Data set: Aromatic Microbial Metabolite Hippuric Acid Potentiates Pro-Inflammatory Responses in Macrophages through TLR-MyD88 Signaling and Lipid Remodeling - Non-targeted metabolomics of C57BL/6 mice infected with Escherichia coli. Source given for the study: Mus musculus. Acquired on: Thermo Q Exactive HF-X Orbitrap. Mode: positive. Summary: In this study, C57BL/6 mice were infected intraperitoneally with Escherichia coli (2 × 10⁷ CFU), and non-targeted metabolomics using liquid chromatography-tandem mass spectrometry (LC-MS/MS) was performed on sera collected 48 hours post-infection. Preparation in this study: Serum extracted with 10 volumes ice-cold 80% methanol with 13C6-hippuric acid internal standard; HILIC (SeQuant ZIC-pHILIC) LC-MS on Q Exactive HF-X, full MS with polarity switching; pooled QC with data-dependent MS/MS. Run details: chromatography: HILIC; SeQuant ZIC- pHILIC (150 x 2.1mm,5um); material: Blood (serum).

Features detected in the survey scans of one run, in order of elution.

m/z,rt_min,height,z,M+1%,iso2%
124.0872,6.25,1.8e5,-,-,-
108.0447,6.25,1.8e5,-,-,-
143.0707,6.25,1.4e5,-,-,-
265.1803,6.25,1.3e5,-,-,-
212.0992,6.26,1.4e6,-,-,-
98.0967,6.26,1.2e5,-,-,-
330.0090,6.26,1.1e5,-,-,-
163.1121,6.28,1.2e5,-,-,-
85.0763,6.30,2.8e5,-,-,-
156.9911,6.30,1.7e5,-,-,-
251.0007,6.30,1.2e5,-,-,-
83.0606,6.32,1.2e6,-,-,-
396.9168,6.32,1.6e5,-,-,-
86.0603,6.34,2.6e6,1,5,-
212.0897,6.34,1.0e6,-,-,-
162.1129,6.34,6.5e5,-,-,-
236.0737,6.34,1.9e5,-,-,-
424.1868,6.34,1.1e5,-,-,-
124.0972,6.36,3.4e6,-,-,-
106.0752,6.36,2.1e5,-,-,-
304.3004,6.36,1.7e5,-,-,-
172.1103,6.36,1.5e5,-,-,-
135.0989,6.36,1.5e5,-,-,-
171.1090,6.36,1.3e5,-,-,-
145.0976,6.36,1.2e5,-,-,-
223.1700,6.36,1.2e5,-,-,-
102.0553,6.36,1.2e5,-,-,-
212.9967,6.36,1.1e5,-,-,-
251.2011,6.36,1.0e5,-,-,-
195.1233,6.38,4.9e6,-,-,-
377.2514,6.38,5.0e5,-,-,-
138.1225,6.38,3.5e5,-,-,-
58.0654,6.38,1.8e5,-,-,-
216.0670,6.38,1.4e5,-,-,-
149.1329,6.38,1.3e5,-,-,-
61.0400,6.40,2.8e6,-,-,-
337.2603,6.40,2.2e5,-,-,-
133.0724,6.40,1.7e5,-,-,-
137.1128,6.40,1.5e5,-,-,-
212.1650,6.40,1.4e5,-,-,-
137.0253,6.40,1.3e5,-,-,-
158.9865,6.40,1.2e5,-,-,-
181.0864,6.40,1.1e5,-,-,-
111.0920,6.40,1.1e5,-,-,-
124.0972,6.41,3.6e6,-,-,-
212.0899,6.41,9.5e5,-,-,-
350.2073,6.41,4.1e5,-,-,-
74.0869,6.41,2.2e5,-,-,-
155.1295,6.41,2.1e5,-,-,-
210.1130,6.41,1.9e5,-,-,-
225.1854,6.41,1.1e5,-,-,-
157.0977,6.41,1.1e5,-,-,-
138.1161,6.43,2.5e6,-,-,-
235.0810,6.43,2.7e5,-,-,-
217.0970,6.43,1.8e5,-,-,-
202.1079,6.43,1.6e5,-,-,-
126.1030,6.43,1.5e5,-,-,-
244.1913,6.43,1.4e5,-,-,-
245.1501,6.43,1.2e5,-,-,-
86.0603,6.45,2.3e6,-,-,-
130.1594,6.45,2.2e6,-,-,-
104.0722,6.45,6.4e5,-,-,-
91.1072,6.45,5.8e5,-,-,-
180.1461,6.45,2.6e5,-,-,-
104.0743,6.45,2.3e5,-,-,-
104.0623,6.45,1.6e5,-,-,-
416.0288,6.45,1.4e5,-,-,-
144.1105,6.45,1.2e5,-,-,-
371.1019,6.45,1.1e5,-,-,-
327.2017,6.45,1.1e5,-,-,-
232.1915,6.45,1.0e5,-,-,-
156.0726,6.47,2.7e6,-,-,-
139.1241,6.47,3.0e5,-,-,-
212.0843,6.47,2.4e5,-,-,-
166.0867,6.47,1.1e5,-,-,-
104.0729,6.49,3.9e5,-,-,-
192.1235,6.49,1.4e5,-,-,-
110.1049,6.49,1.2e5,-,-,-
139.1292,6.49,1.2e5,-,-,-
139.1228,6.51,6.2e5,-,-,-
135.1171,6.51,1.8e5,-,-,-
197.1178,6.51,1.6e5,-,-,-
150.1210,6.51,1.5e5,-,-,-
104.0750,6.51,1.4e5,-,-,-
244.2277,6.51,1.2e5,-,-,-
388.2546,6.51,1.2e5,-,-,-
123.0556,6.51,1.1e5,-,-,-
447.1175,6.51,1.1e5,-,-,-
154.0728,6.53,2.6e5,-,-,-
167.1435,6.53,1.3e5,-,-,-
111.0669,6.55,6.3e5,-,-,-
125.1077,6.55,2.9e5,-,-,-
176.0922,6.55,2.1e5,-,-,-
105.0680,6.55,2.0e5,-,-,-
268.1550,6.55,1.4e5,-,-,-
200.1287,6.55,1.3e5,-,-,-
90.0553,6.55,1.2e5,-,-,-
117.1390,6.55,1.1e5,-,-,-
182.1181,6.55,1.1e5,-,-,-
129.0550,6.55,1.1e5,-,-,-
155.0708,6.57,3.7e5,-,-,-
174.0847,6.57,1.6e5,-,-,-
131.0859,6.57,1.2e5,-,-,-
213.1239,6.57,1.2e5,-,-,-
382.2012,6.57,1.2e5,-,-,-
211.1336,6.57,1.1e5,-,-,-
195.0844,6.57,1.1e5,-,-,-
212.1285,6.58,1.3e5,-,-,-
189.1239,6.58,1.2e5,-,-,-
140.0111,6.58,1.2e5,-,-,-
144.0812,6.58,1.1e5,-,-,-
124.0972,6.60,3.7e6,-,-,-
61.0400,6.60,2.9e6,-,-,-
105.0743,6.60,2.0e6,-,-,-
114.0554,6.60,1.8e5,-,-,-
222.1259,6.60,1.7e5,-,-,-
234.1859,6.60,1.2e5,-,-,-
204.1601,6.60,1.1e5,-,-,-
181.0864,6.60,1.1e5,-,-,-
429.0894,6.62,1.5e5,-,-,-
274.1766,6.62,1.4e5,-,-,-
187.1445,6.62,1.1e5,-,-,-
227.1648,6.62,1.0e5,-,-,-
212.1069,6.64,2.8e5,-,-,-
240.1528,6.64,1.5e5,-,-,-
140.1437,6.64,1.3e5,-,-,-
213.1489,6.64,1.1e5,-,-,-
173.0813,6.66,1.5e6,-,-,-
128.0710,6.66,2.0e5,-,-,-
212.0898,6.68,1.3e6,-,-,-
212.0907,6.68,1.1e6,-,-,-
127.0757,6.68,4.9e5,-,-,-
297.1485,6.68,1.5e5,-,-,-
104.0793,6.68,1.4e5,-,-,-
128.0822,6.68,1.3e5,-,-,-
234.0776,6.70,3.1e6,-,-,-
201.0528,6.70,4.6e5,-,-,-
91.0400,6.70,4.4e5,-,-,-
58.0646,6.70,2.1e5,-,-,-
205.1592,6.70,1.6e5,-,-,-
188.0923,6.70,1.5e5,-,-,-
156.0611,6.70,1.2e5,-,-,-
158.0684,6.72,3.3e6,-,-,-
156.0688,6.72,6.3e5,-,-,-
157.0720,6.72,5.8e5,-,-,-
367.1607,6.72,4.1e5,-,-,-
226.1079,6.72,3.8e5,-,-,-
104.0689,6.72,3.3e5,-,-,-
156.0659,6.72,2.5e5,-,-,-
394.2046,6.72,1.9e5,-,-,-
113.0713,6.72,1.3e5,-,-,-
107.0658,6.74,7.7e5,-,-,-
137.0456,6.74,5.3e5,-,-,-
140.0447,6.74,4.1e5,-,-,-
333.1695,6.74,2.5e5,-,-,-
156.0575,6.74,1.7e5,-,-,-
219.1961,6.74,1.3e5,-,-,-
104.0634,6.74,1.1e5,-,-,-
109.0637,6.75,3.6e6,-,-,-
315.1589,6.75,1.5e6,1,12,-
104.0730,6.75,3.3e5,-,-,-
156.0678,6.75,2.6e5,-,-,-
282.2796,6.75,1.8e5,-,-,-
292.0362,6.75,1.7e5,-,-,-
111.0595,6.75,1.4e5,-,-,-
156.0812,6.75,1.3e5,-,-,-
85.1325,6.77,2.2e6,-,-,-
58.0654,6.77,2.5e5,-,-,-
63.0177,6.77,2.1e5,-,-,-
104.0458,6.77,1.9e5,-,-,-
234.0500,6.77,1.8e5,-,-,-
108.0603,6.77,1.4e5,-,-,-
212.1650,6.77,1.1e5,-,-,-
399.2132,6.77,1.1e5,-,-,-
155.0692,6.79,3.9e6,-,-,-
130.1594,6.79,2.3e6,-,-,-
59.0607,6.79,2.3e6,-,-,-
155.0755,6.79,5.5e5,-,-,-
250.0515,6.79,5.4e5,-,-,-
102.0665,6.79,4.0e5,-,-,-
259.0210,6.79,3.1e5,-,-,-
212.1130,6.79,2.4e5,-,-,-
129.0662,6.79,2.3e5,-,-,-
157.0650,6.79,2.0e5,-,-,-
261.0193,6.79,1.7e5,-,-,-
215.1031,6.79,1.6e5,-,-,-
268.1548,6.79,1.5e5,-,-,-
318.1554,6.79,1.5e5,-,-,-
237.1855,6.79,1.4e5,-,-,-
336.1809,6.79,1.4e5,-,-,-
264.1600,6.79,1.4e5,-,-,-
112.0760,6.79,1.3e5,-,-,-
263.2375,6.79,1.2e5,-,-,-
240.1712,6.79,1.2e5,-,-,-
244.1185,6.81,3.9e5,-,-,-
60.0569,6.81,3.2e5,-,-,-
123.0557,6.81,1.3e5,-,-,-
196.0644,6.81,1.3e5,-,-,-
102.0553,6.81,1.2e5,-,-,-
177.1279,6.81,1.2e5,-,-,-
137.1329,6.81,1.1e5,-,-,-
212.1004,6.83,1.1e6,-,-,-
156.0766,6.83,6.1e5,-,-,-
168.0694,6.83,3.5e5,-,-,-
156.0888,6.83,2.3e5,-,-,-
446.1207,6.83,1.8e5,-,-,-
211.2004,6.83,1.4e5,-,-,-
251.0005,6.83,1.2e5,-,-,-
124.0972,6.85,3.5e6,-,-,-
156.0778,6.85,2.6e5,-,-,-
125.0601,6.85,1.6e5,-,-,-
136.0622,6.85,1.4e5,-,-,-
61.0400,6.87,2.7e6,-,-,-
130.1594,6.87,2.6e6,-,-,-
53.0231,6.87,1.7e6,-,-,-
214.0996,6.87,1.3e6,-,-,-
213.0954,6.87,1.0e6,-,-,-
318.9392,6.87,2.7e5,-,-,-
447.1179,6.87,1.3e5,-,-,-
171.1090,6.87,1.2e5,-,-,-
207.1344,6.87,1.2e5,-,-,-
178.0545,6.87,1.2e5,-,-,-
224.1287,6.89,4.2e6,-,-,-
213.0927,6.89,5.2e5,-,-,-
178.0585,6.89,1.9e5,-,-,-
126.0529,6.89,1.9e5,-,-,-
195.0847,6.89,1.3e5,-,-,-
141.1277,6.89,1.3e5,-,-,-
194.0798,6.89,1.2e5,-,-,-
208.1914,6.89,1.1e5,-,-,-
197.1178,6.89,1.1e5,-,-,-
91.0545,6.90,2.2e6,-,-,-
156.0796,6.90,1.2e5,-,-,-
234.1859,6.90,1.1e5,-,-,-
83.0606,6.92,1.3e6,-,-,-
214.1023,6.92,3.0e5,-,-,-
125.0366,6.92,1.7e5,-,-,-
495.9352,6.92,1.4e5,-,-,-
60.0811,6.92,1.1e5,-,-,-
236.0066,6.94,2.3e5,-,-,-
316.0693,6.94,1.2e5,-,-,-
181.0864,6.94,1.2e5,-,-,-
89.0348,6.94,1.1e5,-,-,-
312.9874,6.96,3.4e5,-,-,-
373.9505,6.96,1.8e5,-,-,-
227.1283,6.96,1.3e5,-,-,-
90.0552,6.96,1.2e5,-,-,-
81.0173,6.96,1.1e5,-,-,-
152.1285,6.98,5.4e6,-,-,-
313.9837,6.98,1.6e6,1,18,10
295.9731,6.98,2.4e5,-,-,-
417.9576,6.98,2.0e5,-,-,-
269.9768,6.98,1.8e5,-,-,-
53.0238,6.98,1.1e5,-,-,-
212.1139,7.00,2.4e5,-,-,-
114.0938,7.00,1.6e5,-,-,-
191.9996,7.00,1.1e5,-,-,-
149.1329,7.00,1.1e5,-,-,-
174.1605,7.02,3.5e5,-,-,-
100.0396,7.02,1.9e5,-,-,-
163.0394,7.02,1.1e5,-,-,-
168.1235,7.04,3.1e6,-,-,-
79.0215,7.04,1.3e6,-,-,-
118.0502,7.04,1.3e5,-,-,-
180.0871,7.04,1.2e5,-,-,-
107.0706,7.05,1.4e6,-,-,-
124.0972,7.07,3.8e6,-,-,-
73.0650,7.07,1.2e6,-,-,-
136.0761,7.07,2.2e5,-,-,-
153.1588,7.07,1.4e5,-,-,-
59.0607,7.09,2.1e6,-,-,-
554.0583,7.09,1.2e5,-,-,-
98.0968,7.09,1.2e5,-,-,-
89.0600,7.13,1.2e6,-,-,-
88.1123,7.13,1.6e5,-,-,-
113.0713,7.13,1.1e5,-,-,-
244.1339,7.15,1.3e5,-,-,-
217.1075,7.17,5.0e6,-,-,-
79.0214,7.17,1.2e6,-,-,-
251.2010,7.17,1.3e5,-,-,-
130.1594,7.19,2.9e6,-,-,-
59.0607,7.19,2.5e6,-,-,-
61.0399,7.19,2.3e6,-,-,-
141.1277,7.19,1.0e5,-,-,-
122.0817,7.20,2.2e6,-,-,-
122.0847,7.20,1.6e6,-,-,-
553.0596,7.20,1.7e5,-,-,-
211.2003,7.20,1.1e5,-,-,-
178.1079,7.20,1.1e5,-,-,-
77.0915,7.26,3.3e6,-,-,-
69.0702,7.26,1.4e5,-,-,-
137.1329,7.26,1.2e5,-,-,-
200.1651,7.26,1.2e5,-,-,-
240.1528,7.26,1.1e5,-,-,-
141.1139,7.28,4.9e6,-,-,-
123.0971,7.28,1.1e6,-,-,-
166.1079,7.28,4.1e5,-,-,-
59.0680,7.28,1.7e5,-,-,-
716.0628,7.28,1.5e5,-,-,-
121.0815,7.30,1.4e6,-,-,-
212.0898,7.30,1.2e6,-,-,-
538.1636,7.30,1.8e5,-,-,-
165.1276,7.30,1.3e5,-,-,-
207.1598,7.30,1.3e5,-,-,-
551.0629,7.30,1.1e5,-,-,-
284.2954,7.32,2.8e6,-,-,-
711.0713,7.32,2.1e6,1,12,-
338.3423,7.32,1.3e6,1,23,-
717.0624,7.32,1.3e6,1,9,38
83.0606,7.32,1.0e6,-,-,-
326.3788,7.32,7.6e5,-,-,-
177.0440,7.32,4.1e5,-,-,-
336.0537,7.32,2.9e5,-,-,-
283.0505,7.32,2.6e5,-,-,-
721.0564,7.32,1.8e5,-,-,-
114.0894,7.32,1.5e5,-,-,-
225.1238,7.32,1.2e5,-,-,-
172.1103,7.32,1.2e5,-,-,-
152.1286,7.34,5.2e6,-,-,-
713.0684,7.34,2.6e6,1,10,76
75.0758,7.34,1.4e6,-,-,-
89.0600,7.34,1.2e6,-,-,-
709.0743,7.34,1.1e6,1,15,-
338.0507,7.34,4.8e5,-,-,-
179.0410,7.34,4.6e5,-,-,-
707.0770,7.34,2.7e5,-,-,-
444.0575,7.34,1.3e5,-,-,-
113.0349,7.34,1.3e5,-,-,-
256.1913,7.34,1.2e5,-,-,-
327.2019,7.34,1.1e5,-,-,-
244.1339,7.34,1.0e5,-,-,-
130.1595,7.36,3.8e6,-,-,-
79.0215,7.36,1.2e6,-,-,-
285.0475,7.36,3.7e5,-,-,-
300.2022,7.36,3.3e5,-,-,-
446.0546,7.36,2.0e5,-,-,-
134.1180,7.36,1.9e5,-,-,-
342.0450,7.36,1.6e5,-,-,-
447.1178,7.36,1.3e5,-,-,-
112.0760,7.36,1.1e5,-,-,-
112.1206,7.36,1.1e5,-,-,-
149.0966,7.36,1.1e5,-,-,-
124.0891,7.37,4.8e5,-,-,-
282.1470,7.37,2.2e5,-,-,-
212.0827,7.37,1.8e5,-,-,-
181.0381,7.37,1.6e5,-,-,-
391.0541,7.37,1.4e5,-,-,-
124.0973,7.39,3.7e6,-,-,-
75.0758,7.39,3.1e6,-,-,-
157.1704,7.39,2.3e5,-,-,-
113.0712,7.39,1.2e5,-,-,-
340.0479,7.41,4.2e5,-,-,-
200.0622,7.41,3.1e5,-,-,-
287.0445,7.41,2.3e5,-,-,-
552.0611,7.41,1.5e5,-,-,-
393.0510,7.41,1.4e5,-,-,-
144.0812,7.41,1.3e5,-,-,-
198.9538,7.43,2.0e5,-,-,-
121.6934,7.43,1.6e5,-,-,-
327.0786,7.43,1.3e5,-,-,-
211.2002,7.43,1.2e5,-,-,-
91.0545,7.45,2.0e6,-,-,-
82.0654,7.45,1.1e5,-,-,-
106.0655,7.45,1.0e5,-,-,-
130.1594,7.47,4.5e6,-,-,-
121.0878,7.47,1.7e6,1,13,21
116.0710,7.47,8.8e5,-,-,-
163.1114,7.47,4.2e5,-,-,-
80.9481,7.47,2.8e5,-,-,-
85.0763,7.47,2.3e5,-,-,-
120.0781,7.47,2.0e5,-,-,-
318.9392,7.47,1.7e5,-,-,-
122.4778,7.47,1.5e5,-,-,-
182.1181,7.47,1.1e5,-,-,-
118.0503,7.47,1.0e5,-,-,-
86.0603,7.49,2.3e6,-,-,-
333.1728,7.49,1.7e6,-,-,-
89.0600,7.49,1.2e6,-,-,-
225.1485,7.49,2.1e5,-,-,-
74.0724,7.49,1.6e5,-,-,-
197.1178,7.49,1.3e5,-,-,-
148.0972,7.51,4.1e5,-,-,-
360.2168,7.51,3.0e5,-,-,-
292.0361,7.51,2.6e5,-,-,-
243.1618,7.51,1.9e5,-,-,-
131.0705,7.51,1.5e5,-,-,-
200.1287,7.51,1.5e5,-,-,-
187.1334,7.51,1.1e5,-,-,-
190.1079,7.52,4.4e6,-,-,-
212.0902,7.52,1.3e6,-,-,-
111.0669,7.52,4.8e5,-,-,-
191.1799,7.52,1.7e5,-,-,-
210.1130,7.52,1.6e5,-,-,-
144.1387,7.52,1.1e5,-,-,-
392.9607,7.52,1.1e5,-,-,-
53.2743,7.52,1.1e5,-,-,-
141.1139,7.54,4.8e6,-,-,-
131.1628,7.54,4.9e5,-,-,-
180.1024,7.54,1.4e5,-,-,-
155.1184,7.54,1.2e5,-,-,-
